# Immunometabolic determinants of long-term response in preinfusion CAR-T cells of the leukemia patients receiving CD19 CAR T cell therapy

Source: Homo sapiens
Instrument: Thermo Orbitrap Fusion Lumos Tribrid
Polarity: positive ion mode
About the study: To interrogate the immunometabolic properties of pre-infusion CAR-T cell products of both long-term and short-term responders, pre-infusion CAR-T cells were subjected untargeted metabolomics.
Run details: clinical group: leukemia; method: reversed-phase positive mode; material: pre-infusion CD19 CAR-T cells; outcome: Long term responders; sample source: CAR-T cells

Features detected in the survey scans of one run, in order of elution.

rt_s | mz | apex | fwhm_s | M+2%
85 | 249.108 | 1.0e6 | 3 | -
85 | 245.113 | 2.6e5 | 3 | -
85 | 140.070 | 1.7e5 | 9 | -
85 | 141.959 | 1.5e6 | 12 | -
85 | 113.107 | 6.9e5 | 32 | -
85 | 125.036 | 5.7e5 | 16 | -
85 | 488.966 | 3.9e5 | 7 | -
85 | 269.978 | 2.1e5 | 11 | -
85 | 183.077 | 1.9e5 | 97 | -
85 | 976.087 | 1.8e5 | 3 | -
86 | 113.034 | 9.1e5 | 17 | -
86 | 445.002 | 4.0e5 | 5 | -
86 | 813.001 | 2.4e5 | 3 | -
86 | 954.106 | 1.8e5 | 3 | -
86 | 693.043 | 1.5e6 | 4 | -
86 | 135.945 | 7.2e5 | 5 | -
86 | 995.096 | 5.4e5 | 3 | -
86 | 213.016 | 4.5e5 | 4 | -
86 | 363.000 | 4.4e5 | 4 | -
86 | 378.962 | 4.4e5 | 4 | -
86 | 174.039 | 3.8e5 | 3 | -
86 | 1017.078 | 3.6e5 | 3 | -
86 | 687.029 | 3.5e5 | 3 | -
86 | 715.025 | 3.5e5 | 4 | -
86 | 170.042 | 2.8e5 | 2 | -
86 | 227.066 | 2.7e5 | 3 | -
86 | 702.998 | 2.7e5 | 3 | -
86 | 151.075 | 2.4e5 | 31 | -
86 | 136.953 | 2.4e5 | 28 | -
86 | 476.940 | 2.3e5 | 6 | -
86 | 1039.059 | 2.1e5 | 3 | -
86 | 107.950 | 2.1e5 | 26 | -
86 | 365.023 | 1.8e5 | 3 | -
86 | 390.989 | 1.7e5 | 4 | -
87 | 466.984 | 5.4e5 | 6 | -
87 | 381.001 | 4.4e5 | 4 | -
87 | 423.960 | 4.0e5 | 4 | -
87 | 973.114 | 2.7e5 | 3 | -
87 | 460.967 | 2.3e5 | 4 | -
87 | 384.981 | 2.0e5 | 3 | -
87 | 387.018 | 2.0e5 | 3 | -
87 | 118.943 | 6.3e5 | 26 | -
87 | 163.940 | 5.0e5 | 16 | -
87 | 125.986 | 3.5e5 | 21 | -
87 | 102.970 | 2.3e5 | 15 | -
87 | 537.166 | 1.8e5 | 29 | -
89 | 112.050 | 1.1e6 | 4 | -
89 | 338.145 | 3.8e5 | 4 | -
89 | 244.093 | 7.2e5 | 4 | -
89 | 254.088 | 4.7e5 | 3 | -
89 | 213.030 | 3.7e5 | 3 | -
89 | 210.089 | 2.4e5 | 2 | -
89 | 615.154 | 2.2e5 | 3 | -
89 | 286.010 | 1.9e5 | 26 | -
90 | 127.133 | 1.0e6 | 4 | -
90 | 266.075 | 7.5e5 | 3 | -
90 | 142.948 | 5.2e5 | 2 | -
90 | 484.248 | 4.7e5 | 4 | -
90 | 276.070 | 3.4e5 | 2 | -
90 | 227.040 | 2.6e5 | 21 | -
90 | 317.212 | 2.0e5 | 2 | -
90 | 209.081 | 1.8e5 | 4 | -
90 | 170.100 | 9.2e5 | 3 | -
90 | 262.907 | 2.4e5 | 2 | -
91 | 231.098 | 1.8e5 | 2 | -
91 | 392.034 | 1.1e6 | 7 | -
91 | 126.143 | 1.0e6 | 4 | -
91 | 490.012 | 3.5e5 | 5 | -
91 | 202.088 | 3.4e5 | 7 | -
91 | 184.073 | 3.3e5 | 3 | -
91 | 499.967 | 2.3e5 | 9 | -
91 | 179.143 | 2.0e5 | 56 | -
92 | 242.562 | 1.2e6 | 3 | -
92 | 162.076 | 1.1e6 | 3 | -
92 | 227.219 | 1.0e6 | 37 | -
92 | 1064.176 | 9.7e5 | 3 | -
92 | 446.988 | 8.4e5 | 3 | -
92 | 739.097 | 6.4e5 | 5 | -
92 | 178.286 | 6.2e5 | 8 | -
92 | 586.169 | 6.1e5 | 2 | -
92 | 401.989 | 6.1e5 | 3 | -
92 | 211.523 | 4.4e5 | 2 | -
92 | 146.092 | 4.4e5 | 2 | -
92 | 160.133 | 4.3e5 | 5 | -
92 | 146.118 | 4.1e5 | 8 | -
92 | 404.027 | 4.1e5 | 6 | -
92 | 137.059 | 3.9e5 | 181 | -
92 | 386.027 | 3.4e5 | 4 | -
92 | 367.044 | 3.0e5 | 5 | -
92 | 410.045 | 2.6e5 | 3 | -
92 | 154.097 | 1.9e5 | 5 | -
92 | 122.096 | 1.8e5 | 22 | -
93 | 358.104 | 1.0e6 | 3 | -
93 | 130.050 | 1.0e6 | 10 | -
93 | 1389.259 | 9.7e5 | 2 | -
93 | 374.526 | 9.1e5 | 3 | -
93 | 207.043 | 7.1e5 | 2 | -
93 | 155.082 | 5.9e5 | 159 | -
93 | 119.035 | 5.9e5 | 4 | -
93 | 360.049 | 5.1e5 | 3 | -
93 | 173.092 | 4.8e5 | 21 | -
93 | 131.052 | 4.7e5 | 10 | -
93 | 113.071 | 4.7e5 | 175 | -
93 | 145.097 | 4.1e5 | 36 | -
93 | 749.052 | 4.0e5 | 3 | -
93 | 202.089 | 3.6e5 | 3 | -
93 | 214.026 | 3.4e5 | 5 | -
93 | 359.064 | 3.3e5 | 16 | -
93 | 748.045 | 2.5e5 | 2 | -
93 | 285.027 | 2.3e5 | 11 | -
93 | 167.143 | 2.1e5 | 38 | -
93 | 112.076 | 1.9e5 | 13 | -
93 | 201.070 | 1.8e5 | 13 | -
93 | 174.149 | 9.5e5 | 3 | -
93 | 664.116 | 7.3e5 | 2 | -
93 | 178.283 | 6.5e5 | 9 | -
93 | 332.562 | 4.8e5 | 3 | -
93 | 351.096 | 4.7e5 | 2 | -
93 | 593.158 | 3.6e5 | 8 | -
93 | 150.055 | 3.5e5 | 2 | -
93 | 157.035 | 3.5e5 | 2 | -
93 | 158.117 | 3.4e5 | 2 | -
93 | 1074.185 | 3.2e5 | 2 | -
93 | 542.069 | 3.2e5 | 5 | -
93 | 229.025 | 2.9e5 | 3 | -
93 | 168.065 | 2.8e5 | 3 | -
93 | 130.086 | 2.8e5 | 6 | -
93 | 164.057 | 2.7e5 | 20 | -
93 | 242.642 | 2.6e5 | 3 | -
93 | 158.081 | 2.4e5 | 89 | -
93 | 498.959 | 2.4e5 | 4 | -
93 | 189.123 | 2.1e5 | 5 | -
94 | 727.123 | 1.1e6 | 3 | -
94 | 733.110 | 8.8e5 | 3 | -
94 | 233.059 | 5.7e5 | 2 | -
94 | 179.049 | 5.5e5 | 3 | -
94 | 655.154 | 5.4e5 | 3 | -
94 | 146.027 | 5.2e5 | 3 | -
94 | 153.041 | 4.3e5 | 3 | -
94 | 262.175 | 3.6e5 | 3 | -
94 | 1080.167 | 3.3e5 | 2 | -
94 | 170.977 | 2.4e5 | 2 | -
94 | 174.991 | 1.8e5 | 3 | -
94 | 140.070 | 1.7e5 | 8 | -
94 | 102.128 | 9.8e5 | 4 | -
94 | 133.032 | 6.0e5 | 3 | -
94 | 371.036 | 3.6e5 | 5 | -
94 | 138.043 | 2.6e5 | 4 | -
94 | 291.065 | 2.5e5 | 3 | -
94 | 372.057 | 1.9e5 | 3 | -
95 | 128.951 | 4.1e5 | 23 | -
95 | 755.092 | 2.3e5 | 3 | -
95 | 140.034 | 2.2e5 | 151 | -
95 | 307.083 | 1.9e5 | 3 | -
96 | 113.034 | 8.8e5 | 9 | -
96 | 113.107 | 6.3e5 | 6 | -
96 | 295.066 | 5.1e5 | 2 | -
96 | 111.055 | 4.6e5 | 19 | -
96 | 251.070 | 4.2e5 | 4 | -
96 | 365.105 | 2.6e5 | 11 | -
96 | 159.076 | 2.6e5 | 122 | -
96 | 124.039 | 6.2e5 | 11 | -
96 | 130.008 | 4.6e5 | 8 | -
96 | 128.019 | 3.9e5 | 24 | -
96 | 175.002 | 2.8e5 | 3 | -
96 | 114.971 | 2.3e5 | 12 | -
96 | 193.930 | 1.7e5 | 8 | -
97 | 139.982 | 1.1e6 | 31 | -
97 | 186.956 | 3.9e5 | 9 | -
97 | 130.966 | 2.9e5 | 10 | -
97 | 408.029 | 1.9e5 | 3 | -
99 | 113.964 | 8.7e5 | 18 | -
99 | 630.071 | 1.9e5 | 14 | -
99 | 224.068 | 1.9e5 | 2 | -
99 | 182.985 | 3.4e5 | 10 | -
99 | 116.053 | 1.9e5 | 16 | -
100 | 132.037 | 3.2e5 | 2 | -
101 | 133.043 | 2.3e5 | 2 | -
101 | 141.015 | 1.2e6 | 2 | -
101 | 125.036 | 6.4e5 | 17 | -
101 | 114.055 | 6.1e5 | 19 | -
101 | 131.052 | 4.3e5 | 13 | -
101 | 406.146 | 2.2e5 | 6 | -
101 | 450.019 | 1.7e5 | 31 | -
102 | 130.024 | 5.3e5 | 3 | -
102 | 247.008 | 4.4e5 | 6 | -
102 | 303.958 | 2.2e5 | 11 | -
102 | 270.242 | 1.7e5 | 20 | -
102 | 113.034 | 8.3e5 | 9 | -
102 | 267.023 | 3.3e5 | 7 | -
102 | 265.034 | 2.2e5 | 8 | -
102 | 185.117 | 1.8e5 | 19 | -
103 | 131.031 | 1.3e6 | 2 | -
103 | 141.015 | 1.3e6 | 4 | -
103 | 132.037 | 1.2e6 | 6 | -
103 | 241.023 | 1.1e6 | 8 | -
103 | 447.030 | 9.3e5 | 5 | 16
103 | 415.094 | 9.1e5 | 5 | -
103 | 402.033 | 7.0e5 | 5 | -
103 | 235.015 | 6.6e5 | 7 | -
103 | 140.009 | 6.0e5 | 5 | -
103 | 431.058 | 5.9e5 | 5 | -
103 | 437.028 | 4.4e5 | 5 | -
103 | 529.035 | 3.5e5 | 5 | -
103 | 142.021 | 2.8e5 | 5 | -
103 | 216.033 | 2.7e5 | 5 | -
103 | 627.110 | 2.4e5 | 5 | -
103 | 147.525 | 2.3e5 | 6 | -
103 | 459.058 | 2.3e5 | 6 | -
103 | 469.012 | 2.1e5 | 5 | -
103 | 150.048 | 2.0e5 | 7 | -
103 | 348.956 | 2.0e5 | 10 | -
103 | 444.029 | 1.8e5 | 6 | -
104 | 179.049 | 1.5e6 | 5 | -
104 | 197.059 | 1.4e6 | 6 | -
104 | 131.031 | 1.1e6 | 5 | -
104 | 417.070 | 1.0e6 | 5 | -
104 | 160.032 | 7.3e5 | 5 | -
104 | 151.054 | 7.2e5 | 5 | -
104 | 292.005 | 5.1e5 | 6 | -
104 | 113.020 | 4.3e5 | 5 | -
104 | 133.043 | 3.6e5 | 5 | -
104 | 437.075 | 3.1e5 | 5 | -
104 | 213.080 | 2.9e5 | 6 | -
104 | 114.026 | 2.8e5 | 6 | -
104 | 424.015 | 2.7e5 | 5 | -
104 | 112.014 | 2.2e5 | 6 | -
104 | 415.080 | 1.9e5 | 4 | -
104 | 439.051 | 1.8e5 | 5 | -
104 | 295.976 | 8.9e5 | 7 | -
104 | 428.037 | 7.9e5 | 38 | -
104 | 218.035 | 7.4e5 | 6 | -
104 | 281.012 | 3.5e5 | 8 | -
104 | 405.209 | 3.2e5 | 6 | -
104 | 205.981 | 2.4e5 | 7 | -
104 | 223.992 | 2.3e5 | 8 | -
104 | 296.984 | 2.3e5 | 5 | -
105 | 129.018 | 3.7e5 | 8 | -
105 | 127.075 | 3.4e5 | 35 | -
105 | 413.045 | 2.0e5 | 5 | -
105 | 340.003 | 1.9e5 | 8 | -
106 | 210.061 | 6.5e5 | 7 | -
106 | 441.998 | 2.7e5 | 5 | -
107 | 137.132 | 1.1e6 | 12 | -
107 | 113.107 | 6.2e5 | 14 | -
107 | 139.002 | 2.6e5 | 8 | -
107 | 236.998 | 1.8e5 | 7 | -
108 | 127.039 | 7.3e5 | 21 | -
108 | 140.070 | 2.1e5 | 12 | -
108 | 165.066 | 2.0e5 | 58 | -
109 | 113.034 | 8.3e5 | 6 | -
110 | 152.057 | 1.1e6 | 7 | -
110 | 386.047 | 7.3e5 | 7 | -
111 | 145.068 | 5.5e5 | 142 | -
111 | 462.147 | 2.8e5 | 42 | -
111 | 241.198 | 1.2e6 | 193 | -
111 | 138.055 | 3.3e5 | 142 | -
112 | 129.055 | 2.3e5 | 44 | -
113 | 137.132 | 1.1e6 | 4 | -
113 | 150.058 | 4.5e5 | 6 | -
113 | 113.034 | 7.8e5 | 2 | -
113 | 124.039 | 7.2e5 | 18 | -
113 | 114.055 | 6.3e5 | 10 | -
113 | 125.036 | 6.3e5 | 6 | -
114 | 224.068 | 3.1e5 | 5 | -
114 | 137.132 | 1.2e6 | 16 | -
114 | 349.054 | 7.9e5 | 7 | -
114 | 371.036 | 2.3e5 | 7 | -
114 | 111.117 | 2.2e5 | 181 | -
115 | 153.066 | 2.8e5 | 195 | -
116 | 430.089 | 2.6e5 | 63 | -
116 | 137.096 | 2.5e5 | 77 | -
116 | 371.137 | 1.9e5 | 53 | -
116 | 330.073 | 9.3e5 | 5 | -
116 | 135.945 | 8.2e5 | 12 | -
116 | 121.101 | 2.7e5 | 97 | -
117 | 178.283 | 2.9e5 | 6 | -
117 | 113.096 | 2.1e5 | 67 | -
117 | 113.107 | 7.6e5 | 22 | -
118 | 124.059 | 5.2e5 | 13 | -
119 | 127.112 | 2.2e5 | 149 | -
120 | 118.943 | 7.5e5 | 17 | -
120 | 159.028 | 1.0e6 | 7 | -
120 | 124.059 | 6.6e5 | 6 | -
120 | 178.285 | 3.1e5 | 3 | -
121 | 224.068 | 3.2e5 | 4 | -
121 | 115.112 | 2.4e5 | 51 | -
122 | 132.037 | 3.4e5 | 5 | -
122 | 145.061 | 2.2e5 | 126 | -
122 | 257.193 | 1.8e5 | 91 | -
122 | 202.089 | 1.8e5 | 11 | -
123 | 114.055 | 6.0e5 | 11 | -
123 | 131.052 | 4.2e5 | 20 | -
123 | 113.034 | 9.1e5 | 14 | -
123 | 133.043 | 2.2e5 | 3 | -
124 | 292.005 | 1.9e5 | 8 | -
124 | 332.983 | 1.8e5 | 11 | -
125 | 329.005 | 6.6e5 | 256 | -
125 | 281.012 | 3.8e5 | 7 | -
125 | 183.102 | 2.7e5 | 107 | -
125 | 223.992 | 2.3e5 | 6 | -
125 | 259.034 | 2.1e5 | 8 | -
125 | 437.076 | 1.9e5 | 5 | -
125 | 439.052 | 1.8e5 | 7 | -
125 | 197.059 | 1.3e6 | 5 | -
125 | 141.015 | 1.2e6 | 6 | -
125 | 179.049 | 1.2e6 | 5 | -
125 | 132.037 | 1.1e6 | 5 | -
125 | 295.976 | 1.0e6 | 7 | -
125 | 417.070 | 9.2e5 | 5 | -
125 | 241.023 | 7.8e5 | 8 | -
125 | 124.039 | 7.2e5 | 11 | -
125 | 415.094 | 6.7e5 | 4 | -
125 | 151.054 | 6.2e5 | 5 | -
125 | 431.059 | 5.7e5 | 5 | -
125 | 130.024 | 4.2e5 | 5 | -
125 | 113.020 | 3.6e5 | 5 | -
125 | 133.043 | 3.2e5 | 4 | -
125 | 142.021 | 2.6e5 | 5 | -
125 | 112.014 | 2.5e5 | 5 | -
125 | 116.107 | 2.2e5 | 140 | -
125 | 424.015 | 2.0e5 | 5 | -
125 | 415.080 | 1.8e5 | 6 | -
125 | 459.058 | 1.7e5 | 8 | -
126 | 446.023 | 1.4e6 | 5 | -
126 | 447.030 | 8.1e5 | 5 | 12
126 | 125.036 | 6.3e5 | 11 | -
126 | 402.033 | 5.6e5 | 5 | -
126 | 160.032 | 5.6e5 | 6 | -
126 | 140.009 | 5.4e5 | 5 | -
126 | 218.035 | 4.8e5 | 5 | -
126 | 235.015 | 4.7e5 | 5 | -
126 | 267.023 | 3.5e5 | 7 | -
126 | 437.028 | 3.5e5 | 6 | -
126 | 296.984 | 3.1e5 | 8 | -
126 | 529.035 | 2.6e5 | 5 | -
126 | 114.026 | 2.5e5 | 8 | -
126 | 627.110 | 2.2e5 | 5 | -
126 | 459.010 | 2.2e5 | 5 | -
126 | 205.981 | 2.2e5 | 8 | -
126 | 213.080 | 2.2e5 | 7 | -
126 | 150.048 | 2.0e5 | 7 | -
126 | 265.034 | 1.7e5 | 10 | -
126 | 131.031 | 9.5e5 | 4 | -
126 | 129.018 | 3.7e5 | 7 | -
126 | 139.002 | 2.5e5 | 9 | -
126 | 216.033 | 2.2e5 | 4 | -
127 | 215.016 | 1.4e6 | 7 | -
127 | 413.045 | 1.9e5 | 6 | -
127 | 210.061 | 5.6e5 | 7 | -
127 | 441.998 | 2.2e5 | 5 | -
128 | 125.036 | 6.7e5 | 5 | -
129 | 131.052 | 4.0e5 | 4 | -
129 | 127.075 | 3.5e5 | 112 | -
129 | 130.050 | 1.0e6 | 15 | -
129 | 371.066 | 1.8e5 | 59 | -
130 | 113.034 | 8.7e5 | 14 | -
130 | 135.945 | 8.9e5 | 14 | -
131 | 201.123 | 2.7e5 | 191 | -
132 | 149.023 | 2.1e5 | 149 | -
132 | 137.132 | 1.2e6 | 5 | -
133 | 178.284 | 3.5e5 | 3 | -
133 | 135.945 | 9.5e5 | 2 | -
133 | 118.943 | 8.0e5 | 15 | -
133 | 152.032 | 2.3e5 | 5 | -
134 | 113.964 | 6.3e5 | 32 | -
134 | 268.104 | 2.9e5 | 12 | -
134 | 113.107 | 6.9e5 | 5 | -
134 | 246.233 | 3.6e5 | 129 | -
134 | 255.177 | 1.9e5 | 104 | -
135 | 126.055 | 6.5e5 | 47 | -
136 | 137.132 | 1.1e6 | 3 | -
136 | 131.052 | 4.6e5 | 18 | -
136 | 610.184 | 1.9e5 | 47 | -
136 | 127.039 | 7.3e5 | 8 | -
138 | 118.943 | 8.1e5 | 3 | -
138 | 278.573 | 1.9e5 | 8 | -
139 | 139.050 | 4.6e5 | 31 | -
140 | 137.132 | 1.2e6 | 8 | -
140 | 125.036 | 6.2e5 | 11 | -
140 | 112.039 | 2.9e5 | 165 | -
141 | 332.562 | 2.0e5 | 6 | -
142 | 129.066 | 6.5e5 | 37 | -
142 | 188.092 | 2.2e5 | 7 | -
143 | 114.055 | 5.9e5 | 11 | -
143 | 122.060 | 1.9e5 | 96 | -
144 | 124.039 | 7.8e5 | 39 | -
144 | 113.034 | 7.9e5 | 4 | -
145 | 135.945 | 1.1e6 | 12 | -
145 | 213.923 | 1.8e5 | 27 | -
146 | 116.966 | 7.5e5 | 44 | -
149 | 137.132 | 1.1e6 | 5 | -
149 | 135.945 | 1.0e6 | 3 | -
149 | 113.107 | 7.1e5 | 5 | -
149 | 115.087 | 5.3e5 | 119 | -
151 | 102.970 | 4.1e5 | 129 | -
151 | 159.065 | 2.0e5 | 167 | -
151 | 184.969 | 2.0e5 | 31 | -
152 | 137.132 | 1.2e6 | 12 | -
152 | 116.966 | 8.2e5 | 13 | -
